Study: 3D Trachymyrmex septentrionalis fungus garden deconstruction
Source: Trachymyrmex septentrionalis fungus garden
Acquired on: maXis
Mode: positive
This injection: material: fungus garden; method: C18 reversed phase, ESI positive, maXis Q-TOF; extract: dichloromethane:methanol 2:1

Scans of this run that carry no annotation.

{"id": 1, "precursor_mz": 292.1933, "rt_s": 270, "mz_values": [95.0517, 95.0622, 99.0459, 102.0662, 102.0945, 104.0985, 123.1183, 124.1226, 144.0699, 145.0509, 146.0559, 147.0569, 151.1138, 159.0630, 160.0701, 161.9944, 162.0805, 163.1145, 169.0985, 171.0337, 171.1286, 176.0919, 177.1331, 193.1307, 201.1661, 202.0763, 202.1079, 203.1154, 207.0593, 210.1142, 216.1222, 227.1418, 233.1560, 234.1399, 245.1541, 284.1858], "intensity_values": [43, 47, 167, 48, 173, 49, 234, 43, 50, 496, 47, 51, 49, 104, 71, 47, 45, 72, 74, 50, 61, 50, 43, 42, 42, 62, 1000, 114, 44, 48, 292, 45, 70, 98, 205, 62]}

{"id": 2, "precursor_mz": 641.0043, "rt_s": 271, "mz_values": [105.1137, 134.0597, 140.0671, 149.0537, 168.0004, 184.0778, 193.1389, 200.1945, 216.1214, 218.0551, 275.0576, 277.1754, 286.0793, 296.2136, 298.1159, 309.9893, 319.0969, 325.0963, 339.1814, 354.2460, 385.2112, 412.2326, 518.0149, 519.9927, 538.0135, 540.0337, 582.0035, 597.0496, 602.0207, 602.1824, 603.0264, 604.0198, 622.0308, 631.5305, 637.9670, 639.3741], "intensity_values": [65, 63, 55, 57, 63, 63, 57, 57, 98, 55, 53, 65, 53, 58, 63, 71, 53, 64, 71, 53, 79, 64, 111, 79, 57, 56, 89, 53, 1000, 61, 211, 71, 102, 77, 66, 55]}

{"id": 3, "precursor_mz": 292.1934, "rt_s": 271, "mz_values": [99.0451, 102.0913, 109.1076, 116.1066, 119.0733, 123.1011, 123.1220, 133.0647, 135.1218, 136.0895, 143.0959, 144.1007, 145.0507, 171.0915, 177.0972, 180.0796, 184.1750, 186.1032, 202.1083, 202.9932, 203.1119, 205.0004, 205.0162, 207.0700, 211.1391, 216.1262, 216.9762, 217.1252, 235.1354, 236.1546, 245.1496, 247.1002, 249.0960, 265.1610, 266.9178, 284.1798], "intensity_values": [158, 216, 44, 85, 40, 42, 79, 36, 68, 48, 48, 43, 249, 39, 42, 35, 69, 35, 1000, 35, 95, 52, 53, 35, 43, 212, 54, 70, 39, 36, 156, 40, 36, 46, 37, 93]}

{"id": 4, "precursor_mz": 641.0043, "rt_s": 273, "mz_values": [135.1207, 151.1135, 159.0280, 169.1038, 181.1167, 188.0271, 190.0973, 227.0583, 247.9961, 257.1900, 269.0682, 279.1689, 297.1301, 298.1005, 318.1329, 337.1665, 347.2466, 355.1608, 385.2330, 389.2281, 399.0086, 431.0229, 450.2208, 456.0002, 475.9759, 538.0204, 542.0023, 582.0186, 582.1694, 582.3017, 602.0251, 603.0201, 604.0435, 617.9780, 637.9576, 640.9954], "intensity_values": [44, 49, 64, 45, 47, 45, 49, 43, 49, 60, 50, 45, 61, 111, 50, 44, 47, 52, 49, 49, 44, 44, 55, 44, 44, 48, 81, 85, 48, 69, 1000, 168, 44, 44, 49, 69]}

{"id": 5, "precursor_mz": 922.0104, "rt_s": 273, "mz_values": [120.9876, 144.0723, 164.1103, 181.0925, 184.1531, 185.1102, 207.1134, 213.1562, 232.0506, 233.1608, 240.0602, 297.0632, 305.0808, 310.2089, 351.2324, 395.2408, 397.0007, 418.0532, 488.5699, 504.9362, 507.2845, 565.0462, 565.4952, 571.2555, 621.0208, 622.0139, 633.9156, 635.3314, 668.3672, 677.9706, 790.0173, 790.9804, 864.4640, 908.4040, 922.0151], "intensity_values": [61, 66, 68, 60, 50, 51, 57, 45, 49, 47, 69, 44, 59, 47, 60, 48, 45, 58, 49, 56, 48, 58, 48, 51, 50, 83, 53, 53, 63, 87, 48, 54, 90, 48, 1000]}

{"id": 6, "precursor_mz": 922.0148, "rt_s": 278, "mz_values": [125.0968, 138.0641, 162.0844, 183.1113, 245.1080, 266.8615, 267.1915, 273.1343, 284.1430, 297.1642, 301.1342, 303.0924, 308.1597, 440.2022, 467.2990, 470.5538, 496.2784, 507.2119, 513.2933, 534.2769, 551.2125, 594.2422, 614.2899, 621.9756, 622.0302, 644.0146, 647.2104, 654.9609, 660.3038, 677.9673, 689.9438, 727.5443, 917.4697, 922.0187], "intensity_values": [55, 70, 61, 57, 56, 61, 58, 64, 57, 55, 82, 63, 59, 68, 57, 93, 55, 62, 110, 57, 62, 58, 61, 61, 56, 112, 95, 57, 63, 83, 71, 56, 55, 1000]}

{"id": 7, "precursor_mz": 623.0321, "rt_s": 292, "mz_values": [269.9380, 287.9483, 289.9444, 290.9276, 291.9399, 329.9584, 331.9523, 333.9506, 349.9657, 351.9594, 353.9559, 373.9625, 391.9741, 393.9711, 395.9657, 413.9769, 415.9728, 455.9864, 457.9860, 475.9931, 477.9893, 478.9872, 540.0060, 541.0079, 558.0159, 559.0173, 623.0321], "intensity_values": [44, 43, 80, 36, 44, 36, 109, 55, 36, 90, 58, 42, 41, 253, 50, 176, 136, 213, 64, 244, 398, 53, 1000, 119, 339, 42, 951]}

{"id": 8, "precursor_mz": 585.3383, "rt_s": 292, "mz_values": [99.0432, 102.0919, 123.1192, 159.0665, 166.1531, 176.0900, 202.1111, 216.1229, 217.1249, 218.1270, 242.1365, 264.1382, 298.1984, 324.2169, 331.1900, 349.2033, 350.2068, 365.1694, 371.2162, 372.2345, 558.0212, 585.3380], "intensity_values": [42, 58, 103, 224, 21, 27, 82, 1000, 130, 38, 30, 21, 45, 65, 31, 35, 23, 25, 106, 28, 81, 121]}

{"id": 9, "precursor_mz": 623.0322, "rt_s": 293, "mz_values": [204.9744, 287.9471, 289.9441, 290.9271, 329.9579, 331.9534, 351.9606, 353.9545, 373.9635, 393.9708, 395.9663, 413.9772, 415.9729, 455.9882, 457.9823, 475.9938, 477.9892, 478.9924, 540.0062, 541.0093, 558.0161, 559.0182, 623.0328], "intensity_values": [37, 36, 68, 43, 40, 110, 76, 47, 45, 195, 42, 143, 144, 203, 68, 237, 393, 41, 1000, 123, 327, 37, 932]}

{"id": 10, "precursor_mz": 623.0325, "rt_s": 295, "mz_values": [269.9388, 287.9479, 289.9435, 290.9272, 291.9376, 329.9560, 331.9554, 351.9600, 352.9420, 373.9643, 393.9708, 395.9673, 413.9765, 415.9730, 455.9876, 457.9834, 475.9942, 477.9889, 478.9851, 540.0060, 541.0083, 558.0174, 559.0228, 623.0323], "intensity_values": [50, 46, 70, 39, 39, 38, 101, 98, 36, 45, 238, 52, 149, 129, 229, 52, 260, 424, 48, 1000, 132, 333, 47, 970]}

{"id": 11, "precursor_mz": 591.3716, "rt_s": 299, "mz_values": [123.1194, 136.0722, 185.0637, 190.0745, 216.1280, 240.1349, 240.1555, 245.1511, 259.0990, 278.1808, 279.1738, 286.1502, 289.0570, 316.1652, 318.0430, 321.2515, 333.2026, 341.1687, 347.1598, 349.1853, 351.1487, 357.1627, 404.9116, 405.1743, 407.1892, 408.1950, 423.2378, 450.1337, 470.2265, 515.3515, 533.3665, 534.3520, 573.3625, 574.3644, 575.3755, 591.3723], "intensity_values": [13, 13, 10, 8, 8, 10, 10, 15, 9, 9, 9, 8, 9, 8, 9, 10, 8, 9, 8, 37, 8, 9, 8, 9, 230, 19, 8, 9, 11, 17, 17, 11, 362, 110, 11, 1000]}

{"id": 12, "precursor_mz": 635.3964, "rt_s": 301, "mz_values": [103.0448, 133.0689, 133.0883, 161.0573, 216.1234, 219.1464, 229.1502, 235.1146, 235.1400, 259.0663, 269.1544, 271.0948, 279.1696, 311.1560, 315.2632, 316.1509, 350.2047, 358.8299, 365.1600, 378.0817, 382.1412, 393.2069, 424.3134, 451.1766, 451.2269, 452.2263, 563.9219, 577.1940, 577.4005, 578.3959, 617.3105, 617.3857, 617.7407, 618.3894, 633.3262, 635.3980], "intensity_values": [18, 17, 12, 13, 14, 13, 12, 12, 14, 14, 15, 13, 13, 12, 12, 19, 14, 12, 30, 12, 13, 28, 12, 25, 17, 21, 13, 18, 63, 14, 17, 191, 12, 47, 12, 1000]}

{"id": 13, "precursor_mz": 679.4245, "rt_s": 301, "mz_values": [136.0753, 145.0434, 157.1374, 179.0692, 185.0951, 193.0795, 223.0984, 269.0301, 275.2090, 291.0959, 292.2177, 300.0829, 314.9806, 323.0117, 335.2314, 347.1815, 350.2016, 351.1864, 351.2139, 353.1614, 373.2019, 406.3625, 437.2322, 463.9599, 495.2431, 563.0988, 577.0615, 603.3967, 604.4124, 621.4126, 622.0331, 622.4149, 661.3224, 661.4202, 662.4183, 679.4241], "intensity_values": [9, 8, 9, 8, 12, 9, 8, 11, 9, 8, 9, 9, 8, 11, 10, 8, 12, 8, 11, 10, 12, 9, 9, 11, 61, 11, 9, 8, 9, 29, 11, 19, 9, 161, 78, 1000]}

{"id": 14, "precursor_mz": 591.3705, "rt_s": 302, "mz_values": [116.1123, 130.0627, 155.9856, 166.1599, 170.1015, 181.0838, 184.0738, 185.1255, 195.1009, 211.1528, 235.1248, 239.1412, 241.1254, 242.1592, 266.1247, 285.1452, 286.1441, 349.1806, 350.1880, 407.1891, 408.1992, 409.1954, 443.0963, 446.1219, 511.2422, 515.2916, 515.3517, 533.3710, 534.3707, 573.3617, 574.2796, 574.3680, 575.3650, 587.5793, 589.3399, 591.3716], "intensity_values": [13, 11, 10, 14, 11, 13, 10, 11, 11, 20, 12, 44, 13, 11, 12, 24, 18, 17, 11, 163, 42, 14, 10, 12, 11, 12, 13, 61, 36, 416, 11, 113, 23, 13, 12, 1000]}

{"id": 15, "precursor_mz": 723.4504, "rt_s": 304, "mz_values": [103.0414, 110.0723, 129.1031, 132.9881, 133.0993, 159.0945, 161.1008, 163.1316, 177.1025, 194.8843, 198.1274, 201.1469, 216.1271, 232.0629, 253.1704, 264.0792, 293.2087, 298.1862, 307.1791, 361.1058, 362.1922, 368.2125, 379.2195, 383.1884, 406.2884, 409.2289, 439.9120, 487.1309, 514.2763, 556.1524, 589.1509, 597.9802, 622.0384, 665.4485, 705.4413, 723.4514], "intensity_values": [87, 56, 71, 60, 44, 43, 43, 40, 43, 40, 77, 66, 76, 41, 53, 45, 49, 44, 48, 57, 45, 50, 75, 81, 45, 54, 64, 45, 42, 60, 40, 43, 58, 55, 148, 1000]}

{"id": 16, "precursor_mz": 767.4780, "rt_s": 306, "mz_values": [102.9690, 103.0369, 133.0868, 167.1608, 204.9372, 225.0677, 248.1349, 251.1486, 331.1749, 333.2028, 355.1868, 361.2086, 365.1802, 369.2451, 397.2085, 411.2141, 420.1458, 433.2357, 457.2443, 488.9798, 499.0435, 526.0126, 580.2994, 583.2880, 586.3710, 604.0853, 615.3266, 676.3682, 709.4760, 710.4893, 724.4354, 749.4583, 767.4771], "intensity_values": [21, 18, 20, 23, 18, 18, 24, 23, 19, 18, 19, 19, 22, 20, 24, 18, 24, 18, 21, 18, 28, 23, 19, 64, 19, 21, 24, 18, 33, 20, 23, 73, 1000]}

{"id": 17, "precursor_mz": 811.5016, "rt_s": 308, "mz_values": [163.0966, 168.9513, 173.0399, 177.0300, 177.1161, 200.0510, 279.1349, 299.1491, 299.1862, 309.8390, 333.1977, 334.2045, 335.2029, 351.1620, 355.0313, 355.1898, 372.2021, 378.1627, 414.2170, 446.2714, 453.1874, 481.2217, 488.7494, 498.2808, 500.2968, 501.3480, 503.2044, 654.3464, 659.3996, 727.3184, 811.5024], "intensity_values": [41, 43, 38, 41, 40, 40, 38, 42, 53, 39, 152, 71, 38, 42, 40, 135, 42, 50, 41, 45, 130, 40, 56, 52, 39, 40, 47, 51, 46, 55, 1000]}

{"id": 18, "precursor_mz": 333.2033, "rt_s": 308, "mz_values": [102.0940, 107.0472, 116.0428, 118.0985, 127.0279, 145.0498, 161.0986, 165.0049, 170.0809, 173.0457, 185.1006, 201.1207, 202.1096, 209.0482, 211.1014, 214.0609, 219.1461, 229.0768, 251.0972, 252.0996, 256.0293, 267.0945, 271.0961, 310.1375, 317.1748, 318.2035, 333.2004], "intensity_values": [106, 64, 47, 48, 56, 124, 53, 41, 47, 47, 114, 63, 161, 67, 46, 50, 59, 39, 72, 41, 41, 50, 73, 56, 41, 40, 1000]}

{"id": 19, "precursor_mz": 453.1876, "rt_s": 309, "mz_values": [111.0845, 119.0851, 135.1226, 140.0694, 156.0850, 165.1159, 177.0017, 177.0960, 187.1032, 193.1584, 196.0669, 199.1457, 201.0165, 209.0829, 220.0748, 225.1705, 240.0544, 243.1035, 245.0999, 283.1624, 283.1964, 291.1949, 315.0439, 319.1081, 329.2004, 331.1481, 349.1534, 349.2624, 353.1713, 367.1826, 368.1846, 369.1961, 370.2122, 395.1580, 415.9636, 453.1851], "intensity_values": [40, 49, 42, 92, 39, 50, 44, 56, 44, 48, 41, 48, 48, 40, 57, 48, 42, 53, 47, 49, 44, 41, 42, 47, 60, 73, 86, 46, 47, 199, 41, 43, 56, 48, 39, 1000]}

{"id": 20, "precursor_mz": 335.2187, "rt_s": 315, "mz_values": [145.0478, 151.0845, 179.0281, 202.1036, 204.0565, 206.1014, 216.8524, 225.0607, 230.2088, 235.2121, 287.1130, 302.1923, 313.1996, 317.2203, 324.2083, 333.1671, 333.2046, 335.2174], "intensity_values": [55, 32, 34, 60, 38, 36, 32, 32, 30, 30, 29, 40, 39, 42, 30, 102, 82, 1000]}

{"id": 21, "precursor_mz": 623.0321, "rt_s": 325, "mz_values": [269.9364, 287.9474, 289.9419, 290.9282, 291.9380, 331.9539, 333.9510, 351.9595, 353.9574, 373.9622, 393.9709, 413.9764, 415.9720, 455.9866, 457.9816, 475.9942, 477.9884, 478.9855, 540.0057, 541.0081, 558.0153, 623.0313], "intensity_values": [35, 42, 66, 41, 37, 119, 38, 81, 40, 42, 211, 144, 130, 194, 56, 185, 360, 38, 1000, 110, 296, 966]}

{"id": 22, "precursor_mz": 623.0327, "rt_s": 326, "mz_values": [287.9489, 289.9432, 331.9540, 333.9488, 351.9597, 352.9450, 353.9564, 373.9660, 391.9763, 393.9707, 413.9777, 415.9721, 455.9873, 457.9853, 475.9934, 477.9891, 478.9895, 540.0058, 541.0097, 558.0161, 559.0201, 623.0324], "intensity_values": [43, 68, 125, 39, 81, 35, 50, 46, 35, 220, 143, 131, 172, 51, 207, 367, 39, 1000, 93, 358, 43, 926]}

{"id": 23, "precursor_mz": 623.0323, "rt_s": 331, "mz_values": [269.9397, 287.9483, 289.9434, 290.9285, 329.9575, 331.9550, 351.9606, 352.9449, 353.9560, 373.9648, 393.9710, 395.9668, 413.9770, 415.9725, 455.9879, 457.9828, 475.9930, 477.9895, 478.9850, 540.0070, 541.0091, 558.0186, 559.0217, 623.0331], "intensity_values": [38, 50, 58, 40, 45, 131, 93, 34, 52, 43, 244, 42, 161, 146, 209, 73, 247, 412, 48, 1000, 148, 349, 37, 916]}

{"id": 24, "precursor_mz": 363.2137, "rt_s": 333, "mz_values": [97.9679, 101.0261, 102.0229, 109.1042, 123.1133, 131.0886, 143.0930, 190.0963, 197.0734, 202.1072, 204.0727, 228.1193, 229.0811, 243.0160, 245.1477, 257.0636, 263.1238, 265.1594, 269.1300, 284.1860, 285.1847, 313.1805, 314.1796, 315.0704, 316.2011, 331.1819, 332.1952, 345.2047, 347.1574, 363.2116], "intensity_values": [35, 48, 51, 44, 37, 33, 48, 40, 40, 202, 32, 64, 33, 57, 53, 37, 39, 36, 39, 39, 41, 372, 124, 33, 33, 61, 49, 145, 41, 1000]}

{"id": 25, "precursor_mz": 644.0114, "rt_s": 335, "mz_values": [123.1075, 186.1063, 315.1166, 331.1405, 331.1875, 332.1920, 333.1994, 335.2180, 336.2226, 337.2763, 343.2036, 365.1542, 602.0327, 644.0172], "intensity_values": [23, 23, 23, 29, 670, 140, 93, 1000, 153, 38, 22, 26, 54, 62]}

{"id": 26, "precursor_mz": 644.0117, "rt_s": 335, "mz_values": [95.0894, 245.1476, 331.1870, 332.1920, 333.2024, 334.2061, 335.1315, 335.2184, 336.2185, 337.0985, 337.2361, 363.2117, 495.1774, 501.1921, 588.2336, 602.0133, 644.0126], "intensity_values": [21, 21, 1000, 236, 422, 140, 24, 388, 59, 23, 30, 25, 25, 34, 21, 29, 87]}

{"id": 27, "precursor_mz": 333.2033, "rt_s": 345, "mz_values": [99.0458, 109.1112, 123.0458, 123.1204, 127.0559, 136.0780, 137.0630, 139.1118, 140.9966, 144.0202, 151.0830, 152.1126, 154.0153, 156.0155, 162.0925, 167.0817, 175.1207, 177.0540, 179.1062, 202.1095, 203.1055, 207.1600, 212.0715, 213.0794, 219.1119, 220.1140, 228.1363, 230.0459, 233.0344, 233.0703, 255.1331, 276.0551, 277.0502, 282.1202, 331.1900, 333.2021], "intensity_values": [58, 54, 178, 57, 47, 41, 40, 45, 45, 45, 42, 45, 141, 130, 39, 38, 42, 45, 58, 54, 60, 38, 103, 125, 57, 57, 58, 38, 41, 60, 42, 163, 77, 55, 521, 1000]}

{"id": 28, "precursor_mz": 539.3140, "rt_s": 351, "mz_values": [104.1097, 136.0385, 146.9797, 147.9888, 163.0754, 164.9966, 179.1082, 179.1418, 184.0759, 185.1003, 195.1131, 197.1884, 229.1180, 250.1086, 263.2395, 288.1611, 328.1263, 337.2711, 338.2702, 347.2109, 359.2694, 364.0262, 364.8061, 367.2660, 368.2601, 378.2491, 438.1999, 458.2275, 479.1924, 481.0312, 483.2483, 484.2537, 536.6169, 537.3331, 537.6131], "intensity_values": [183, 57, 96, 52, 46, 45, 70, 68, 54, 72, 55, 48, 44, 56, 44, 44, 52, 172, 44, 43, 48, 47, 61, 111, 73, 52, 58, 44, 75, 47, 1000, 137, 116, 51, 63]}

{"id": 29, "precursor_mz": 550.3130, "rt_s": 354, "mz_values": [95.0899, 96.0905, 113.0621, 116.0296, 116.0720, 123.1180, 137.1392, 140.0665, 147.1150, 149.1322, 161.1380, 178.1265, 179.1864, 184.0791, 203.1084, 207.1745, 224.2152, 292.1896, 318.2054, 321.2379, 325.2078, 337.2721, 338.2774, 346.1688, 351.1967, 371.2963, 381.2759, 394.2952, 402.2986, 419.2852, 459.2451, 511.2614], "intensity_values": [94, 51, 30, 32, 42, 30, 28, 29, 53, 30, 43, 32, 42, 29, 44, 31, 41, 29, 33, 36, 57, 1000, 247, 33, 32, 29, 187, 36, 29, 40, 29, 30]}

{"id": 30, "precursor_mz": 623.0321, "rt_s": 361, "mz_values": [125.9926, 289.9452, 291.9378, 329.9586, 331.9547, 333.9484, 351.9603, 353.9577, 391.9759, 393.9698, 395.9673, 413.9776, 415.9717, 455.9857, 457.9836, 475.9926, 477.9884, 478.9890, 540.0057, 541.0093, 558.0164, 623.0316], "intensity_values": [39, 63, 48, 39, 91, 46, 86, 57, 40, 241, 38, 148, 119, 182, 52, 220, 395, 43, 986, 111, 345, 1000]}
